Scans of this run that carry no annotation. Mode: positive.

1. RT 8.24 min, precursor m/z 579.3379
263.000 <100>, 180.993 <48>, 235.004 <36>, 244.989 <20>, 319.063 <16>
237.056 <10>, 264.002 <10>, 199.003 <9>, 219.009 <8>, 162.981 <7>
449.201 <7>, 216.993 <7>, 152.997 <7>, 393.137 <6>, 375.125 <5>
281.011 <4>, 291.069 <4>, 275.073 <3>

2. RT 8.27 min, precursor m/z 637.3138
581.251 <100>, 637.315 <43>, 582.255 <34>, 393.092 <31>, 525.189 <30>
337.030 <19>, 526.192 <8>, 583.256 <7>, 394.097 <5>, 469.121 <5>
147.119 <5>, 239.052 <4>

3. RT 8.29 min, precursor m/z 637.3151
581.252 <100>, 637.315 <39>, 393.093 <34>, 582.254 <32>, 525.188 <31>
337.029 <23>, 526.194 <8>, 147.119 <7>, 583.257 <6>, 394.095 <6>
469.126 <5>, 239.051 <4>

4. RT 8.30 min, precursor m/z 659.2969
659.297 <100>, 657.467 <20>, 656.450 <2>, 639.325 <2>, 583.259 <1>
582.252 <1>, 133.091 <1>, 89.061 <1>, 657.369 <1>, 393.100 <1>
317.189 <1>, 656.912 <1>, 391.170 <1>, 640.326 <1>, 394.101 <1>

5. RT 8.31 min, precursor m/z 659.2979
659.297 <100>, 657.467 <34>, 583.256 <3>, 656.495 <2>, 177.115 <2>
133.090 <2>, 317.177 <2>, 656.431 <2>, 89.062 <1>, 639.314 <1>
582.257 <1>, 391.169 <1>

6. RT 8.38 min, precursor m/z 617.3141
617.314 <100>, 540.013 <84>, 558.026 <30>, 477.995 <29>, 315.102 <27>
615.437 <24>, 269.140 <21>, 614.440 <21>, 259.038 <18>, 475.998 <17>
455.992 <17>, 393.975 <16>, 415.977 <14>, 317.178 <12>, 389.177 <11>
561.251 <11>, 331.956 <10>, 331.098 <10>

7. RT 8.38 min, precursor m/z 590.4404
587.421 <100>, 588.423 <46>, 175.135 <4>, 108.087 <4>, 117.092 <4>

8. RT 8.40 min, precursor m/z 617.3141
617.315 <100>, 540.013 <89>, 477.996 <36>, 558.024 <31>, 315.103 <26>
615.439 <24>, 475.999 <22>, 269.141 <21>, 614.443 <21>, 393.977 <18>
389.177 <15>, 317.178 <14>, 413.981 <13>, 415.978 <13>, 179.073 <13>
259.038 <13>, 455.994 <12>, 613.924 <9>

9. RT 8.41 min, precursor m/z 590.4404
587.420 <100>, 588.423 <51>, 117.091 <6>, 411.368 <5>, 108.089 <3>
175.137 <3>

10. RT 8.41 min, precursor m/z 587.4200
587.421 <100>, 585.439 <18>, 584.392 <3>, 411.368 <3>, 584.425 <3>
117.094 <2>, 157.128 <2>, 175.137 <2>, 558.024 <1>, 115.078 <1>
284.273 <1>, 215.134 <1>, 87.044 <1>, 133.092 <1>, 135.123 <1>
149.062 <1>

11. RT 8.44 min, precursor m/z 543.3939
543.394 <100>, 541.419 <15>, 541.372 <4>, 337.108 <3>, 540.374 <3>
251.062 <2>, 179.075 <2>, 215.130 <2>, 127.115 <1>, 133.085 <1>
223.063 <1>

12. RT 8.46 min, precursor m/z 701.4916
701.491 <100>, 310.287 <2>, 699.467 <2>, 184.075 <2>, 309.286 <2>
311.289 <1>, 365.140 <1>, 698.528 <1>, 407.066 <1>, 177.117 <1>

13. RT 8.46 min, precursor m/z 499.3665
499.367 <100>, 497.383 <13>, 497.325 <6>, 496.344 <4>, 497.836 <2>

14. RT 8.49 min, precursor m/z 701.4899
701.490 <100>, 699.463 <5>, 184.077 <5>, 365.147 <4>, 309.282 <3>
337.109 <2>, 133.091 <2>, 698.477 <2>, 117.092 <2>, 310.284 <1>
149.061 <1>, 698.404 <1>

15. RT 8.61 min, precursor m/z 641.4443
641.444 <100>, 325.204 <7>, 305.161 <6>, 337.113 <4>, 639.431 <3>
389.257 <2>, 175.136 <2>, 117.090 <2>, 563.391 <2>, 447.294 <2>
505.340 <1>, 331.209 <1>, 638.419 <1>, 326.204 <1>, 638.926 <1>
157.105 <1>, 638.457 <1>, 186.125 <1>

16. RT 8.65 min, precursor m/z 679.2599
365.141 <100>, 337.109 <53>, 366.143 <23>, 338.113 <11>, 677.456 <5>
367.145 <4>, 199.137 <3>

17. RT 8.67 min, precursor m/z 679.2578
365.140 <100>, 337.110 <51>, 366.144 <21>, 338.116 <8>, 677.464 <7>

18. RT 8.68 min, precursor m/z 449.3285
449.330 <100>, 413.344 <7>, 447.244 <7>, 191.106 <6>, 447.356 <6>
319.261 <5>

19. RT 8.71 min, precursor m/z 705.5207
705.520 <100>, 365.139 <59>, 184.076 <20>, 703.499 <13>, 366.148 <12>
542.451 <9>, 702.526 <7>, 89.062 <5>, 337.104 <5>, 117.091 <4>
177.112 <3>, 133.089 <3>, 199.137 <2>, 369.087 <2>, 115.080 <2>
158.085 <2>, 543.447 <2>

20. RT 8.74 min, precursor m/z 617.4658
617.467 <100>, 540.012 <60>, 477.993 <25>, 558.023 <22>, 475.997 <14>
393.975 <11>, 455.992 <10>, 615.446 <8>, 413.985 <8>, 415.977 <7>
317.178 <6>, 331.958 <5>, 351.966 <5>, 457.988 <3>, 289.946 <3>
329.960 <3>, 353.961 <3>, 269.940 <3>

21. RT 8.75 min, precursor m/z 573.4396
573.440 <100>, 571.425 <3>, 337.107 <2>, 261.114 <2>, 149.061 <1>
199.138 <1>, 570.443 <1>, 411.367 <1>, 95.085 <1>, 217.111 <1>
275.164 <1>, 365.140 <1>

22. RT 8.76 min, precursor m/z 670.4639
670.466 <100>, 667.519 <12>, 389.255 <4>, 365.142 <4>, 668.522 <4>
175.135 <3>, 337.111 <2>, 117.095 <2>, 133.089 <2>, 447.295 <2>
157.108 <1>, 621.429 <1>, 505.334 <1>, 668.420 <1>, 177.116 <1>
331.215 <1>, 667.903 <1>, 283.272 <1>

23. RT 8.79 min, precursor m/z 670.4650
670.465 <100>, 667.516 <5>, 668.517 <3>, 667.458 <2>, 389.257 <2>
117.094 <2>, 233.180 <2>, 175.135 <2>, 505.343 <1>, 157.103 <1>
186.126 <1>, 365.142 <1>, 447.294 <1>, 563.382 <1>, 668.453 <1>
667.384 <1>, 133.089 <1>, 622.428 <1>

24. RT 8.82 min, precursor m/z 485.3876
485.387 <100>, 466.400 <2>, 483.372 <2>

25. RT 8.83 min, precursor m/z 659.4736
657.496 <100>, 117.093 <71>, 447.297 <66>, 175.136 <64>, 389.254 <52>
505.341 <47>, 563.383 <41>, 305.160 <38>, 621.426 <32>, 659.476 <30>
331.214 <29>, 313.203 <25>, 506.345 <23>, 255.162 <21>, 115.078 <21>
233.177 <20>, 157.126 <19>, 487.332 <15>

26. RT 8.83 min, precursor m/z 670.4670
670.464 <100>, 407.209 <4>, 117.091 <4>, 667.518 <3>, 563.380 <2>
389.256 <2>, 447.296 <2>, 668.526 <2>, 365.140 <2>, 175.137 <2>
505.346 <2>, 621.428 <1>, 186.125 <1>, 667.452 <1>, 331.213 <1>
448.307 <1>, 325.203 <1>, 157.108 <1>

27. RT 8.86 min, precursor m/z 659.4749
657.500 <100>, 117.094 <46>, 447.297 <35>, 115.077 <30>, 505.339 <28>
175.135 <28>, 389.253 <27>, 305.160 <24>, 563.384 <22>, 621.427 <19>
331.212 <16>, 233.176 <16>, 157.123 <15>, 157.109 <13>, 313.201 <11>
656.486 <11>, 387.242 <11>, 622.430 <9>

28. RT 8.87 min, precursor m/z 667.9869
665.504 <100>, 365.138 <43>, 459.325 <35>, 664.480 <31>, 175.135 <27>
665.438 <24>, 447.301 <22>, 389.250 <18>, 337.106 <16>, 157.106 <15>
505.337 <15>, 115.080 <15>, 117.092 <14>, 325.206 <14>, 563.391 <14>
621.432 <13>, 81.035 <12>, 229.146 <10>

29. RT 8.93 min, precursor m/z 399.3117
399.311 <100>, 291.270 <14>, 383.333 <11>, 95.088 <9>, 175.115 <7>
159.119 <7>, 157.104 <7>, 365.323 <7>, 109.102 <5>, 145.103 <4>
205.196 <4>, 397.333 <4>, 105.070 <4>, 199.151 <3>, 253.198 <3>
197.134 <3>, 275.238 <3>

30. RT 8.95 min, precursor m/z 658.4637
655.440 <100>, 655.943 <60>, 656.440 <45>, 305.161 <40>, 115.075 <19>
337.104 <9>, 445.276 <9>, 117.091 <8>, 311.186 <7>, 387.241 <7>
655.865 <6>, 447.290 <5>, 311.296 <5>

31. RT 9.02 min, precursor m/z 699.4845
699.483 <100>, 175.136 <3>, 447.297 <3>, 389.255 <3>, 563.380 <3>
505.340 <2>, 117.094 <2>, 233.178 <2>, 679.467 <2>, 621.427 <2>
313.202 <2>, 696.468 <2>, 331.215 <1>, 697.467 <1>, 157.104 <1>
349.187 <1>, 448.297 <1>, 697.528 <1>

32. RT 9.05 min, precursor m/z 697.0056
505.342 <100>, 389.255 <78>, 693.464 <75>, 694.466 <74>, 563.384 <73>
117.093 <70>, 447.296 <65>, 115.076 <51>, 349.187 <49>, 186.127 <46>
679.469 <45>, 175.136 <38>, 233.177 <38>, 157.124 <37>, 331.213 <35>
680.470 <34>, 621.422 <34>, 99.082 <33>

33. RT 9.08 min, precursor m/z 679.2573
365.140 <100>, 337.108 <52>, 366.143 <25>, 338.110 <10>, 677.453 <6>
115.076 <5>, 117.092 <4>, 87.047 <4>, 367.146 <3>

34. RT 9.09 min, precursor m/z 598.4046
598.404 <100>, 133.088 <5>, 595.423 <4>, 596.411 <4>, 177.114 <4>
221.141 <2>, 595.383 <2>, 365.144 <2>, 144.079 <2>, 421.240 <2>

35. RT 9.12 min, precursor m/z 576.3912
576.391 <100>, 337.111 <16>, 261.111 <7>, 89.062 <5>, 133.087 <4>
338.116 <4>, 144.077 <4>, 573.378 <4>, 365.147 <3>, 377.220 <3>
574.402 <2>, 574.329 <2>, 333.195 <2>, 573.181 <2>, 143.108 <2>
338.088 <2>

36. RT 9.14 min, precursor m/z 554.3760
554.378 <100>, 551.643 <8>, 551.399 <6>, 552.390 <5>, 133.085 <4>
377.222 <3>, 552.639 <3>, 177.114 <3>, 552.324 <3>, 551.289 <2>

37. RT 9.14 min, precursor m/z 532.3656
532.363 <100>, 133.088 <7>, 144.079 <5>, 89.062 <5>

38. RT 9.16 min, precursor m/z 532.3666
532.365 <100>, 529.353 <5>

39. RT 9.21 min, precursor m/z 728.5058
728.505 <100>, 725.502 <5>, 725.840 <4>, 505.336 <3>, 726.174 <3>
175.134 <3>, 117.093 <3>, 389.254 <3>, 447.296 <3>, 184.075 <3>
726.504 <2>, 186.127 <2>, 563.381 <2>, 621.423 <2>, 679.466 <2>
724.974 <1>, 215.147 <1>, 331.213 <1>

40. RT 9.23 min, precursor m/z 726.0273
447.298 <100>, 563.381 <83>, 117.091 <79>, 389.254 <72>, 505.340 <71>
621.425 <68>, 175.135 <64>, 724.477 <62>, 186.126 <49>, 679.461 <47>
723.402 <41>, 157.123 <41>, 157.105 <32>, 564.379 <31>, 233.177 <30>
506.339 <29>, 313.201 <27>, 448.305 <25>

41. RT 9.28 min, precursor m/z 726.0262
117.092 <100>, 447.296 <91>, 621.420 <84>, 505.339 <76>, 337.107 <74>
389.250 <73>, 157.105 <64>, 175.134 <62>, 563.378 <62>, 115.076 <51>
724.463 <48>, 233.177 <47>, 445.280 <43>, 680.469 <39>, 186.127 <38>
622.427 <36>, 679.462 <36>, 313.203 <36>

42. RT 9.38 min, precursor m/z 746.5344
175.135 <100>, 447.295 <99>, 117.092 <94>, 505.339 <55>, 621.425 <55>
389.255 <54>, 233.176 <43>, 679.464 <43>, 563.382 <43>, 157.123 <33>
737.509 <27>, 157.105 <26>, 371.246 <26>, 186.129 <25>, 564.386 <24>
448.302 <23>, 331.212 <23>, 115.077 <21>

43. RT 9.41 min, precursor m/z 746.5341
117.092 <100>, 447.296 <81>, 175.135 <80>, 563.380 <76>, 505.339 <74>
389.254 <71>, 621.421 <56>, 679.465 <47>, 233.178 <33>, 157.105 <31>
157.123 <31>, 313.201 <31>, 115.076 <29>, 186.127 <29>, 737.506 <27>
331.212 <26>, 448.301 <23>, 564.381 <22>

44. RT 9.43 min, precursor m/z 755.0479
505.339 <100>, 447.296 <99>, 117.093 <89>, 563.380 <88>, 389.253 <83>
621.424 <67>, 175.135 <60>, 737.513 <60>, 679.464 <57>, 233.176 <50>
184.075 <44>, 186.126 <39>, 331.212 <38>, 215.147 <38>, 157.123 <33>
564.384 <31>, 313.198 <30>, 157.104 <28>

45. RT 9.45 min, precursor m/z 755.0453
117.093 <100>, 447.295 <85>, 389.253 <74>, 505.338 <73>, 563.379 <57>
621.427 <53>, 175.133 <51>, 679.466 <50>, 233.178 <48>, 186.127 <47>
184.074 <45>, 157.104 <44>, 115.077 <42>, 737.508 <33>, 622.426 <29>
99.082 <22>, 331.214 <22>, 313.200 <21>

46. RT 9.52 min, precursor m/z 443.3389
443.338 <100>, 389.175 <6>, 315.100 <5>, 179.071 <5>, 333.110 <4>
109.099 <4>, 287.101 <3>, 259.037 <3>

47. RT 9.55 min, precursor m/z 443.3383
443.339 <100>, 315.101 <9>, 389.170 <5>, 441.316 <4>, 259.033 <4>

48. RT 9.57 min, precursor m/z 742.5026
742.502 <100>, 739.567 <7>, 740.573 <6>, 337.110 <6>, 447.299 <5>
621.422 <5>, 157.120 <4>, 563.380 <4>, 389.255 <4>, 115.076 <4>
175.134 <3>, 87.044 <3>, 365.142 <3>, 505.337 <3>, 720.009 <3>
740.522 <2>, 117.092 <2>, 619.415 <2>

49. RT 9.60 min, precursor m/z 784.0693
447.297 <100>, 117.092 <94>, 505.337 <71>, 175.134 <66>, 563.378 <60>
389.253 <58>, 621.422 <57>, 186.125 <55>, 233.177 <45>, 679.466 <42>
184.075 <41>, 737.499 <39>, 215.147 <36>, 157.108 <33>, 331.211 <32>
448.297 <25>, 115.077 <24>, 622.426 <21>

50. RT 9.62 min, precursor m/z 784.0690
563.380 <100>, 505.338 <87>, 447.295 <85>, 621.419 <80>, 389.254 <78>
175.135 <76>, 117.092 <68>, 186.125 <68>, 679.468 <54>, 737.507 <53>
233.177 <48>, 157.105 <41>, 157.125 <39>, 622.427 <39>, 184.075 <32>
448.300 <29>, 215.145 <27>, 680.470 <26>

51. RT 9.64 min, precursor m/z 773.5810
117.092 <100>, 447.295 <91>, 505.338 <85>, 389.254 <73>, 175.134 <68>
563.378 <64>, 621.421 <63>, 679.464 <62>, 115.076 <47>, 737.509 <42>
233.178 <41>, 157.122 <35>, 157.106 <32>, 331.210 <31>, 99.081 <28>
186.127 <26>, 313.201 <25>, 371.245 <23>

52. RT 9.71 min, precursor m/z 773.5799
771.524 <100>, 772.024 <86>, 115.076 <17>, 175.135 <15>, 117.091 <15>
389.255 <13>, 505.335 <12>, 447.296 <11>, 679.463 <9>, 621.422 <8>
563.378 <7>, 99.080 <6>, 737.509 <6>, 331.208 <6>, 233.176 <6>
561.363 <5>, 387.236 <5>, 738.504 <5>

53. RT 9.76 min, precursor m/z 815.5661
815.567 <100>, 621.420 <4>, 117.093 <4>, 389.253 <4>, 175.136 <4>
563.380 <4>, 447.293 <3>, 737.505 <3>, 505.338 <2>, 679.465 <2>
99.081 <2>, 795.544 <2>, 186.125 <2>, 337.108 <2>, 313.203 <2>
622.430 <1>, 506.340 <1>, 564.381 <1>

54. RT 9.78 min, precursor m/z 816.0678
816.069 <100>, 814.561 <6>, 447.299 <5>, 505.338 <5>, 563.381 <4>
117.092 <4>, 621.419 <3>, 389.255 <3>, 679.466 <3>, 175.133 <2>
795.547 <2>, 215.146 <2>, 186.125 <2>, 157.122 <2>, 737.512 <2>
337.110 <2>, 564.383 <2>, 233.177 <2>

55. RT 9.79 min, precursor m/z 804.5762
117.091 <100>, 447.295 <98>, 505.338 <91>, 389.255 <89>, 175.135 <88>
563.380 <80>, 679.465 <72>, 621.424 <57>, 233.178 <49>, 157.123 <48>
737.505 <46>, 157.105 <44>, 795.547 <36>, 115.075 <33>, 186.126 <33>
331.213 <32>, 99.081 <29>, 313.201 <27>

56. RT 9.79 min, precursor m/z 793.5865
175.134 <100>, 117.092 <70>, 108.087 <68>, 115.077 <48>, 157.123 <42>
137.108 <41>, 87.045 <39>, 233.177 <35>, 99.081 <25>, 367.267 <17>
166.128 <16>, 101.098 <12>, 291.223 <10>, 425.317 <10>, 195.153 <10>
204.154 <9>, 337.106 <9>, 309.231 <8>

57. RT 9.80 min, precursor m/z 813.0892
505.337 <100>, 447.294 <92>, 621.422 <91>, 117.092 <78>, 175.134 <70>
563.378 <69>, 186.127 <66>, 679.464 <63>, 389.254 <61>, 737.507 <56>
233.175 <54>, 795.553 <42>, 157.123 <38>, 157.104 <38>, 680.468 <30>
448.298 <30>, 337.108 <27>, 622.424 <25>

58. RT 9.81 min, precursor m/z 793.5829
117.092 <100>, 175.134 <67>, 108.086 <60>, 233.177 <54>, 157.124 <44>
115.077 <43>, 137.108 <34>, 99.082 <33>, 87.044 <33>, 166.129 <20>
291.218 <17>, 367.278 <11>, 176.139 <11>, 483.357 <10>, 349.263 <10>
425.314 <9>, 309.228 <9>, 118.094 <8>

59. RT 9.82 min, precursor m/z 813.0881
175.135 <100>, 505.338 <96>, 447.296 <84>, 621.421 <82>, 563.378 <80>
679.465 <75>, 389.252 <74>, 117.092 <70>, 186.126 <63>, 157.107 <62>
737.507 <57>, 233.177 <37>, 115.077 <36>, 795.544 <35>, 331.214 <31>
99.081 <29>, 564.380 <29>, 244.167 <27>

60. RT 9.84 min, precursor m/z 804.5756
117.092 <100>, 447.297 <90>, 505.338 <84>, 175.135 <69>, 389.253 <67>
563.381 <67>, 621.423 <64>, 233.177 <58>, 115.076 <55>, 679.464 <51>
157.124 <44>, 737.505 <41>, 157.106 <40>, 186.127 <35>, 795.551 <32>
99.081 <30>, 448.299 <26>, 680.468 <26>

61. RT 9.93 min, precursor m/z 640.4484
640.448 <100>, 337.107 <14>, 411.365 <12>, 325.197 <6>, 637.441 <4>

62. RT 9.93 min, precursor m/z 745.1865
745.185 <100>, 438.295 <7>, 467.326 <6>, 409.263 <6>, 741.580 <6>
233.179 <5>, 175.134 <5>, 737.505 <5>, 496.331 <5>, 447.292 <5>
351.732 <5>, 337.105 <5>, 505.341 <4>, 525.353 <4>, 621.420 <4>
496.837 <4>, 742.588 <4>, 622.424 <4>

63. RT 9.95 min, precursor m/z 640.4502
640.450 <100>, 337.105 <16>, 325.200 <14>, 326.208 <8>, 638.451 <7>
411.367 <6>

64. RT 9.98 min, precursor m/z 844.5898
844.589 <100>, 505.337 <7>, 563.376 <6>, 621.419 <5>, 679.466 <5>
117.092 <5>, 447.295 <4>, 737.506 <3>, 175.134 <3>, 389.253 <3>
186.125 <3>, 215.148 <2>, 157.102 <2>, 233.178 <2>, 157.123 <2>
795.548 <2>, 622.432 <2>, 115.074 <2>

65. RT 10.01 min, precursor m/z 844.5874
844.589 <100>, 389.254 <5>, 563.378 <5>, 505.339 <4>, 447.296 <4>
117.092 <4>, 737.508 <4>, 621.422 <4>, 679.460 <3>, 175.135 <3>
186.126 <3>, 795.546 <3>, 233.177 <2>, 157.123 <2>, 157.107 <2>
448.298 <2>, 506.340 <1>, 738.510 <1>

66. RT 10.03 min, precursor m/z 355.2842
355.284 <100>, 353.273 <5>, 105.034 <4>

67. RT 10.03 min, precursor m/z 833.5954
447.296 <100>, 117.092 <97>, 175.135 <81>, 389.254 <72>, 505.336 <67>
563.380 <60>, 621.424 <58>, 233.177 <55>, 679.466 <53>, 157.122 <48>
186.125 <47>, 737.504 <43>, 795.550 <38>, 115.075 <36>, 157.106 <31>
99.082 <29>, 331.211 <24>, 371.239 <23>

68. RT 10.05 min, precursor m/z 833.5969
117.092 <100>, 389.254 <80>, 175.134 <73>, 505.336 <72>, 621.421 <64>
447.296 <58>, 563.379 <56>, 679.464 <55>, 233.177 <53>, 115.076 <46>
157.124 <44>, 186.126 <41>, 737.505 <39>, 795.549 <35>, 157.104 <31>
738.508 <29>, 99.082 <27>, 830.570 <27>

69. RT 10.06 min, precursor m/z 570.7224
570.722 <100>, 174.074 <10>, 249.065 <8>, 203.094 <6>, 209.034 <4>
505.340 <4>, 232.115 <4>, 539.280 <4>, 563.383 <4>, 447.299 <4>
262.135 <3>, 337.107 <3>, 307.108 <3>, 389.251 <3>, 175.071 <3>
204.092 <3>, 261.139 <3>, 211.030 <3>

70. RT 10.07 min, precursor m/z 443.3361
443.337 <100>, 441.322 <7>, 389.170 <5>, 259.040 <5>, 315.099 <4>
179.068 <3>

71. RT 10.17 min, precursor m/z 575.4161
575.416 <100>, 108.087 <14>, 337.110 <13>, 99.081 <13>, 117.093 <13>
389.260 <13>, 175.135 <13>, 505.344 <11>, 563.380 <10>, 573.398 <10>
447.300 <9>, 338.110 <9>, 261.111 <8>, 573.173 <8>, 87.046 <7>
137.109 <7>, 365.136 <7>, 157.124 <6>

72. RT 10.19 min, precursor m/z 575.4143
575.417 <100>, 175.135 <19>, 117.092 <18>, 447.295 <16>, 157.124 <15>
87.045 <12>, 337.109 <11>, 108.087 <11>, 389.254 <11>, 233.176 <9>
563.384 <8>, 573.403 <8>, 115.076 <8>, 261.110 <7>, 505.336 <7>
166.128 <7>, 573.180 <7>, 99.080 <6>

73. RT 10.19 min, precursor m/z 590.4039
590.404 <100>, 447.296 <6>, 174.074 <5>, 117.091 <4>, 389.248 <3>
232.117 <3>, 175.137 <3>, 563.383 <3>, 505.337 <3>, 203.092 <2>
438.301 <2>, 155.082 <2>, 87.044 <2>, 564.387 <2>, 251.059 <2>
313.202 <2>, 351.234 <2>, 204.092 <2>

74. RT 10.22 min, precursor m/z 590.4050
590.404 <100>, 249.066 <4>, 232.114 <4>, 389.253 <4>, 505.336 <4>
447.292 <4>, 365.146 <4>, 563.377 <3>, 203.093 <3>, 175.070 <3>
117.092 <3>, 380.245 <2>, 467.311 <2>, 307.104 <2>, 155.081 <2>
313.199 <2>, 506.340 <2>, 209.031 <2>

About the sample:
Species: Homo sapiens
Instrument: maXis
Preparation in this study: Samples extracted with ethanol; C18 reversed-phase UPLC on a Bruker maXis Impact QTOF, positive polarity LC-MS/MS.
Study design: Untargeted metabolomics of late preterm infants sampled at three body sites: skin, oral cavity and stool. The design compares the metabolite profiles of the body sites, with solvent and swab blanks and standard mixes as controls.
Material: oral cavity swab
Clinical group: healthy late preterm infant
Method: C18 RP-UPLC maXis Impact positive mode
Keywords: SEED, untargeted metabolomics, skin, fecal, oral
